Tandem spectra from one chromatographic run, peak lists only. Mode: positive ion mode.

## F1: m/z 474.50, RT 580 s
Mz: [73.047,87.044,89.060,112.896,133.085,147.066,177.114,207.033,208.032,221.084,239.148,281.059,295.102,324.991,341.018,342.020,343.017,369.127,371.229,415.263,429.090,430.091,431.088,443.280,445.123,446.126,447.119,448.124,451.233,453.209,458.279,459.167,459.283,462.154,471.310,472.285]
intensity: [28,39,100,21,93,48,28,37,13,31,14,22,24,20,84,32,17,27,15,14,45,19,16,17,70,28,22,12,16,32,21,18,14,15,16,27]

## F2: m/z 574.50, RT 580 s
Mz: [89.058,112.895,133.085,177.112,221.085,301.126,355.033,545.331,547.335,551.226,551.271,552.236,553.253,553.340,553.835,554.256,554.324,555.269,556.240,556.323,556.987,559.335,560.315,562.314,562.362,563.209,563.409,564.359,565.363,567.255,568.256,569.293,570.245,571.341]
intensity: [23,20,48,28,21,25,25,18,22,28,18,28,74,32,19,27,27,27,23,18,18,25,32,18,55,21,22,33,20,54,20,100,23,33]

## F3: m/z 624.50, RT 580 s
Mz: [89.061,133.084,177.112,221.084,267.003,301.115,355.069,356.072,357.069,549.289,587.314,589.337,601.262,602.274,604.357,606.365,608.382,609.377,610.182,611.183,611.313,612.179,613.174,613.319,614.321,615.321,616.330,619.393,619.752,619.867,620.253,620.382,620.748,621.257,621.383]
intensity: [13,18,12,12,9,10,36,16,10,9,9,20,48,17,11,41,24,16,92,55,11,39,23,100,41,32,10,94,11,16,11,33,9,11,12]

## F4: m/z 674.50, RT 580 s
Mz: [89.060,133.084,177.113,331.169,429.092,430.097,633.369,642.392,650.401,650.898,651.408,652.414,655.309,655.371,655.893,656.283,657.345,658.348,659.347,661.356,663.287,663.891,664.405,664.893,665.253,669.264,669.321,671.324,672.406,672.911]
intensity: [6,14,14,6,6,6,6,9,7,8,6,7,7,7,9,6,100,35,17,12,6,10,13,6,9,7,13,14,32,15]

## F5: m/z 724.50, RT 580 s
Mz: [133.085,693.393,699.271,699.782,700.431,700.905,701.361,702.406,704.892,705.378,706.387,707.378,707.921,708.430,708.926,709.305,709.420,710.428,711.378,713.335,714.893,715.347,715.854,716.354,716.438,716.932,717.361,717.423,717.938,718.253,718.382,718.892,719.390,720.405]
intensity: [39,23,32,18,23,25,66,24,52,29,17,16,45,33,25,17,29,20,26,45,16,100,40,29,97,61,40,40,16,16,29,19,22,17]

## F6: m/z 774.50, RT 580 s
Mz: [503.095,747.130,751.970,752.451,754.318,757.375,757.657,758.226,758.381,759.219,759.385,759.870,760.218,760.385,760.886,761.259,761.388,762.422,762.668,763.428,764.378,765.093,765.981,766.237,766.458,768.189,768.249,769.923,770.667,770.917,771.292,771.914,772.408]
intensity: [24,25,26,37,29,57,24,82,46,38,100,48,26,89,30,26,79,51,24,45,25,34,24,25,32,31,25,24,25,33,24,33,53]

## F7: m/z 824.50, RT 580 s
Mz: [793.318,797.748,798.293,800.454,800.672,801.273,801.397,801.486,802.402,803.411,804.900,805.294,805.414,806.418,806.482,811.407,812.461,813.518,814.510,814.779,816.096,819.299,819.399,819.759,821.503,821.770,822.006,822.431]
intensity: [32,37,32,30,35,38,78,45,40,100,54,35,89,55,36,32,32,34,48,33,38,61,46,31,59,32,34,48]

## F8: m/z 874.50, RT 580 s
Mz: [847.010,851.434,851.512,851.753,853.023,853.271,853.539,853.783,854.015,855.515,856.789,856.878,858.867,859.278,859.529,860.325,860.531,860.739,861.133,861.528,863.479,866.529,867.283,868.280,868.529,869.552,870.310,870.535,871.339,871.407,872.523,872.796]
intensity: [40,40,43,56,79,49,75,71,60,43,41,40,61,41,63,51,49,49,40,43,55,49,57,55,61,76,45,100,45,63,63,45]

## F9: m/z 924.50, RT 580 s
Mz: [796.314,880.323,894.359,901.033,901.367,902.556,903.519,904.807,905.047,905.168,905.345,905.542,907.346,908.038,908.315,908.812,909.076,909.319,909.553,909.833,910.970,912.060,912.318,912.556,912.815,913.550,914.351,916.310,916.564,918.557,919.813,921.447,921.560,922.049]
intensity: [56,74,61,55,52,58,59,75,46,52,95,74,58,60,70,100,76,78,48,60,62,76,84,100,64,74,48,52,94,46,48,54,50,74]

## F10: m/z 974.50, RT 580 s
Mz: [936.340,936.579,936.819,946.575,947.824,949.585,951.303,951.566,953.584,956.273,956.572,956.735,957.563,958.353,958.581,959.569,960.352,960.583,961.343,961.598,962.560,963.339,963.592,964.089,964.352,964.590,964.842,965.562,966.143,966.379,967.569,967.858,968.108,968.340,969.862,972.333]
intensity: [41,43,59,41,43,43,47,70,65,40,87,43,63,40,82,58,52,89,51,80,49,56,42,45,65,100,83,62,44,51,49,40,49,60,57,47]

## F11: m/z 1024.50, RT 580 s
Mz: [988.114,992.140,993.379,994.951,1001.592,1002.082,1002.346,1002.609,1002.869,1003.348,1003.550,1005.628,1005.995,1006.487,1006.982,1007.073,1007.478,1007.992,1008.081,1009.513,1010.397,1013.283,1013.605,1014.612,1015.592,1015.786,1016.848,1017.592,1019.248,1019.362,1019.875,1020.594,1020.942,1021.360,1021.511]
intensity: [40,27,29,51,59,33,44,29,37,31,73,27,47,88,55,29,70,28,28,44,29,29,51,42,46,29,29,53,29,59,50,40,26,33,100]

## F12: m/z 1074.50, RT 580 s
Mz: [1040.631,1047.148,1050.622,1051.622,1051.882,1052.123,1052.999,1053.349,1053.425,1053.636,1054.406,1055.374,1056.071,1056.308,1056.339,1057.465,1057.855,1058.351,1061.293,1062.542,1062.636,1063.591,1065.547,1065.941,1066.528,1066.599,1067.549,1067.658,1067.958,1068.549,1068.646,1069.656,1070.328,1070.589,1071.453,1072.114]
intensity: [38,43,41,85,39,56,51,78,85,58,39,43,34,43,36,43,39,41,39,37,59,49,100,44,39,58,56,56,39,47,51,39,78,41,34,42]

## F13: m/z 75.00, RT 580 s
Mz: [53.002,53.038,55.052,59.051,60.046,61.029,68.049,69.043,70.063,72.077]
intensity: [7,5,5,100,13,10,7,21,4,4]

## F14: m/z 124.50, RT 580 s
Mz: [55.053,58.029,58.065,59.050,59.072,60.044,61.029,65.038,67.053,69.069,70.065,72.080,73.064,74.063,77.040,79.052,81.068,84.043,84.957,90.040,91.055,92.049,93.059,96.081,100.073,107.061,108.077,109.010,114.090,117.061,118.061,118.085,119.089,121.029,121.088,122.098]
intensity: [10,5,88,5,38,5,9,26,12,6,7,14,25,5,18,11,6,6,7,5,12,5,7,9,7,5,6,7,8,9,6,100,7,10,10,9]

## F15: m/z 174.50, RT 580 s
Mz: [55.055,57.071,73.065,83.086,84.959,89.061,91.053,101.098,105.070,107.051,107.074,109.102,115.055,117.061,118.087,123.119,130.070,131.082,133.067,135.045,135.101,145.063,149.025,149.119,152.068,152.149,153.093,157.084,158.096,162.114,163.039,163.073,163.134,164.138,167.111,170.100]
intensity: [27,39,47,18,22,65,22,37,18,27,54,16,16,17,31,22,22,22,35,52,21,20,90,16,15,16,16,18,32,32,43,17,100,15,17,21]

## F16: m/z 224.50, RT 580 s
Mz: [59.048,69.069,73.064,77.038,91.052,93.069,111.115,118.041,121.062,129.068,131.103,133.095,141.002,145.100,149.021,150.032,155.069,158.028,159.065,163.109,165.056,173.083,177.053,177.126,188.069,201.050,203.143,205.158,206.157,207.160,217.107,217.162,219.174,220.180,221.180,222.109]
intensity: [13,20,75,16,24,34,15,15,19,17,20,14,16,23,100,13,14,15,39,15,43,14,18,13,15,15,21,58,15,35,43,15,27,38,12,18]

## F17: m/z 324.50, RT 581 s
Mz: [59.058,98.982,112.894,131.079,133.084,135.081,187.102,197.928,199.164,201.111,209.097,213.104,227.112,241.098,242.087,251.005,255.116,256.111,257.102,273.121,279.191,284.108,287.114,293.204,299.138,301.133,302.100,304.128,304.207,305.168,306.116,307.229,311.093,315.133,317.115,321.123]
intensity: [39,36,27,30,31,30,31,30,33,36,37,46,40,63,25,32,93,57,31,56,27,31,85,24,41,81,39,32,27,39,25,28,25,94,100,38]

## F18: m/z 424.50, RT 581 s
Mz: [73.049,112.898,133.085,149.023,151.080,177.112,185.075,185.116,191.078,195.124,207.037,208.032,221.083,223.089,239.148,259.157,281.049,295.107,297.089,319.139,341.021,343.018,347.164,401.183,403.305,405.240,407.160,409.187,411.188,412.162,413.155,414.252,415.257,418.231,419.313,421.218]
intensity: [27,31,42,72,26,36,27,44,27,31,55,24,83,25,34,36,45,51,53,35,41,26,36,56,34,34,28,79,56,34,28,34,100,57,34,52]

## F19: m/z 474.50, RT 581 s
Mz: [73.046,89.059,133.085,147.064,177.113,221.081,239.147,243.124,281.048,324.986,327.202,341.017,342.018,369.124,370.121,371.223,415.252,429.084,430.090,443.267,445.116,446.116,447.121,452.266,453.206,458.282,459.177,459.283,460.175,461.168,462.148,463.192,463.271,465.205,469.225,472.289]
intensity: [13,47,70,18,39,42,16,14,14,15,14,67,28,20,15,14,20,80,19,14,100,44,23,12,22,15,13,25,13,16,13,14,22,16,16,14]

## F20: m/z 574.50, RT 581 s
Mz: [89.059,133.085,177.110,221.086,299.129,301.118,511.281,533.303,543.304,545.321,547.331,551.234,552.209,553.265,553.327,554.261,559.324,560.330,561.307,561.501,562.292,562.348,563.341,564.354,565.277,567.276,568.246,568.297,569.290,570.300,571.292]
intensity: [31,57,24,23,20,18,17,17,19,20,23,57,23,75,17,31,37,62,37,18,19,55,17,51,30,73,35,26,100,33,23]

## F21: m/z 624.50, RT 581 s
Mz: [89.061,133.087,166.089,177.113,221.086,301.128,355.068,356.074,357.070,497.189,589.347,601.265,602.277,604.355,606.368,607.235,607.379,608.393,609.277,610.187,611.185,611.317,612.184,612.341,613.195,613.321,614.185,614.330,615.329,618.269,619.393,619.491,619.758,620.385,621.398]
intensity: [11,17,7,12,9,11,39,13,11,7,20,42,17,9,21,8,13,16,13,80,34,14,38,8,11,100,8,30,20,8,68,8,9,29,9]

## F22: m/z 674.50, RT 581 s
Mz: [89.059,133.084,177.110,327.201,341.018,429.088,635.372,637.355,642.379,650.388,650.907,651.397,652.410,653.365,655.255,655.309,655.370,656.363,657.346,658.347,659.348,661.352,662.361,663.896,664.390,665.251,669.306,671.319,672.319,672.408,672.910]
intensity: [7,14,10,5,7,6,5,5,5,10,9,6,13,7,5,5,6,5,100,38,15,6,5,14,11,11,14,24,5,20,12]

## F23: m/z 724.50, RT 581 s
Mz: [133.086,177.111,613.243,696.382,696.880,699.285,699.418,700.297,701.383,702.380,703.377,704.429,704.891,705.242,705.390,707.356,707.928,708.423,708.924,712.908,713.347,715.354,715.857,716.359,716.440,716.938,717.369,717.777,718.394,718.892,719.389,721.427,722.424]
intensity: [36,26,19,23,17,18,19,20,62,23,19,17,34,27,29,18,47,59,23,19,23,100,53,40,84,61,76,23,48,26,27,25,21]

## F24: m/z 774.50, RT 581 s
Mz: [133.085,751.401,751.467,753.434,754.453,755.271,755.890,757.364,758.230,758.358,759.208,759.382,759.890,760.388,760.461,760.960,761.216,761.378,762.397,766.284,766.467,767.370,768.257,768.842,769.054,770.235,770.919,771.466,771.879,772.096,772.271,772.731]
intensity: [15,23,15,17,17,16,23,48,30,18,17,100,49,47,21,17,17,64,48,15,30,20,18,23,20,22,18,19,20,18,16,16]

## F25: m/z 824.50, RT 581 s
Mz: [801.267,801.402,802.269,802.383,802.440,803.417,803.738,803.890,804.489,805.416,805.891,807.479,807.727,808.490,809.274,810.467,811.354,811.505,813.339,813.460,814.754,814.894,815.752,815.897,816.305,816.705,818.272,819.061,820.462,821.016,821.417,821.504,821.731]
intensity: [59,59,41,43,47,100,44,63,41,54,40,40,47,44,43,70,48,41,49,61,70,48,41,53,40,61,45,62,45,51,45,61,53]

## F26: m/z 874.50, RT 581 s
Mz: [848.266,849.025,849.312,849.522,850.517,851.504,851.740,852.521,853.032,853.285,853.522,854.499,854.990,855.299,857.538,859.295,861.266,861.403,861.773,862.414,862.527,864.511,868.523,869.531,870.035,870.522,871.013,871.392,872.212]
intensity: [46,50,48,39,60,100,52,57,57,70,75,54,53,50,57,45,49,47,46,57,50,64,79,45,65,56,45,60,62]

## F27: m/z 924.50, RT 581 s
Mz: [897.828,900.381,901.530,904.565,905.059,905.204,905.557,905.777,908.218,908.304,908.550,908.806,909.059,909.304,909.560,910.062,910.538,910.768,912.064,912.305,912.544,912.801,913.802,914.852,915.204,915.559,916.558,917.019,917.565,918.323,920.367,921.308,921.410]
intensity: [47,49,44,40,44,40,44,40,42,44,93,100,83,74,58,68,44,49,44,56,90,39,46,59,45,46,41,49,42,72,39,41,53]

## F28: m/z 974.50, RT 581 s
Mz: [936.326,942.569,943.554,946.337,949.328,951.801,952.492,953.331,955.769,956.059,956.323,956.563,958.179,958.579,958.785,959.047,959.422,960.563,961.359,961.561,961.612,962.564,963.583,963.800,964.108,964.342,964.584,964.838,965.803,966.580,969.829,970.325,971.102,971.279,971.825,972.118]
intensity: [44,46,52,48,53,44,60,51,49,47,62,69,64,73,71,57,100,71,47,60,78,49,62,58,66,74,67,84,53,62,56,49,54,51,58,64]

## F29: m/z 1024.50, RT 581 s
Mz: [948.197,988.602,992.140,996.359,998.339,999.598,1000.578,1002.403,1002.611,1002.814,1003.110,1003.301,1004.345,1004.602,1005.986,1006.360,1006.490,1008.849,1010.791,1011.352,1014.631,1015.594,1015.875,1016.107,1016.629,1018.360,1018.551,1018.772,1019.540,1019.875,1020.136,1020.321,1021.304,1021.528,1021.767,1022.534]
intensity: [30,32,35,31,43,31,37,49,45,45,39,71,48,73,28,28,47,25,39,37,34,37,50,26,34,30,34,28,33,41,42,44,28,100,28,30]

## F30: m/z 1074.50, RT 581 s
Mz: [774.362,888.330,970.276,1017.168,1050.825,1051.654,1053.406,1053.564,1054.404,1056.312,1056.570,1057.419,1057.832,1058.918,1060.125,1060.411,1061.497,1061.635,1062.030,1062.391,1062.672,1062.909,1064.351,1065.542,1066.177,1066.577,1067.559,1068.179,1068.504,1069.588,1070.630,1071.322,1071.643,1072.110,1072.651]
intensity: [21,25,22,21,24,33,34,21,43,32,27,37,27,21,26,24,18,26,24,20,30,21,21,75,26,61,40,18,18,100,32,31,19,40,20]

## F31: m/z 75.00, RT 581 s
Mz: [53.002,53.039,58.029,58.065,59.052,60.045,61.030,69.045,70.063,72.043,72.081]
intensity: [9,5,5,5,100,12,9,29,11,4,6]

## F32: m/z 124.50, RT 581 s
Mz: [55.056,58.066,59.051,59.073,65.039,67.053,70.067,72.081,73.067,77.040,79.054,85.070,89.062,91.055,92.053,93.056,96.082,108.084,109.010,109.072,114.091,118.087,119.090,120.086,121.029,121.090,122.099]
intensity: [5,57,23,17,18,4,7,14,22,8,5,4,5,10,5,8,5,5,5,7,9,100,12,4,12,5,5]

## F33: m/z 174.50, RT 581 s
Mz: [55.052,57.068,59.047,65.037,73.064,79.054,81.069,84.958,89.058,91.052,93.065,101.094,105.070,107.048,107.070,117.059,118.085,121.083,128.064,131.085,133.064,135.043,135.099,139.108,149.021,149.116,150.027,151.109,152.136,156.083,158.097,162.111,163.040,163.131,164.103,172.116]
intensity: [37,53,19,16,33,17,15,22,53,16,16,40,18,25,67,16,21,21,21,19,15,65,31,15,64,28,15,17,19,16,20,25,42,100,15,16]

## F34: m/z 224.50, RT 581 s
Mz: [59.048,69.069,73.063,91.052,93.069,111.116,117.068,119.048,121.027,121.063,128.060,129.064,131.095,133.096,141.000,147.078,149.022,153.125,155.071,159.063,165.053,166.057,171.101,177.050,177.128,203.144,204.108,205.158,206.161,207.161,209.019,211.099,215.087,217.106,220.183,222.112]
intensity: [13,14,66,21,36,11,25,13,14,15,17,21,30,13,17,16,95,16,20,20,38,12,12,15,20,11,15,100,20,25,11,12,13,24,39,14]

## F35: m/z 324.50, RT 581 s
Mz: [59.058,98.983,112.895,114.893,133.085,147.082,149.022,152.069,174.992,195.122,199.171,201.113,213.103,219.093,227.114,228.102,255.115,256.096,273.128,274.118,277.141,279.099,283.105,291.131,297.149,299.152,301.135,302.102,305.112,313.231,315.132,317.118,318.197,319.115,321.132,321.233]
intensity: [37,32,74,38,34,39,37,30,37,53,28,46,29,33,30,39,84,53,57,42,33,35,27,27,38,76,89,81,33,42,100,81,36,32,90,54]

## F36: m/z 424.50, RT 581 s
Mz: [89.060,112.894,133.086,147.063,149.023,171.136,177.108,185.115,207.030,221.084,222.085,223.075,281.053,295.102,297.075,315.262,321.144,328.139,361.142,381.206,383.202,397.236,402.353,403.214,406.246,409.182,410.200,411.148,415.163,415.262,417.146,417.267,419.184,419.306,421.226,422.180]
intensity: [38,51,97,32,44,28,32,40,43,45,34,32,38,65,36,39,25,45,42,27,48,35,28,28,27,55,41,32,34,61,36,32,45,49,100,40]

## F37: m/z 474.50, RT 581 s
Mz: [73.045,89.059,112.894,133.084,147.063,175.098,177.111,207.032,221.085,222.089,281.050,295.101,327.203,341.015,342.017,343.014,369.118,370.122,415.250,423.228,429.087,430.085,431.083,445.118,446.128,447.118,451.192,453.207,454.216,455.201,460.294,461.153,462.147,463.257,470.273,472.279]
intensity: [20,77,15,94,35,17,38,23,26,13,19,19,18,100,33,30,23,15,14,15,69,28,28,93,36,38,16,31,14,21,20,14,14,25,14,22]

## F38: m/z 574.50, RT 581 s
Mz: [89.058,133.085,177.112,499.262,511.301,543.286,545.322,546.314,547.328,551.253,552.230,553.184,553.270,553.335,554.265,555.280,557.173,557.277,559.330,559.468,560.341,561.228,561.491,562.335,563.357,564.363,564.648,565.361,567.239,567.284,567.836,568.274,568.348,569.289,570.313]
intensity: [25,42,19,20,21,34,34,54,32,36,21,19,72,27,43,53,22,46,60,21,34,20,26,42,21,100,19,48,23,31,30,28,20,90,39]

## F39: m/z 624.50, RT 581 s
Mz: [133.088,177.113,221.087,222.086,283.181,301.130,355.070,356.074,357.070,358.067,371.229,589.349,601.267,602.277,604.363,606.366,607.391,608.386,610.186,611.186,611.306,612.190,613.192,613.324,614.327,615.329,617.250,619.395,619.759,619.880,620.251,620.392,621.382,622.363]
intensity: [23,19,13,8,9,9,57,15,13,9,10,13,45,12,8,33,14,17,75,44,12,28,15,100,31,18,9,84,9,9,10,54,8,8]

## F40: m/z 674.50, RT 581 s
Mz: [133.085,177.112,283.174,429.086,635.385,639.276,641.879,642.377,650.401,650.901,651.395,652.411,653.404,654.807,655.323,655.890,656.329,657.345,658.352,659.340,660.859,661.896,663.406,663.898,664.401,665.252,669.316,670.329,671.318,671.832,672.333,672.407,672.904]
intensity: [12,8,5,9,7,5,7,5,9,7,7,8,5,5,14,6,7,100,35,18,10,5,6,12,12,7,13,6,34,6,5,19,9]

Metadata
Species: Homo sapiens
Instrument: TripleTOF 5600+
Run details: material: serum; clinical group: NASH with hepatocellular carcinoma; method: SWATH positive mode
Project: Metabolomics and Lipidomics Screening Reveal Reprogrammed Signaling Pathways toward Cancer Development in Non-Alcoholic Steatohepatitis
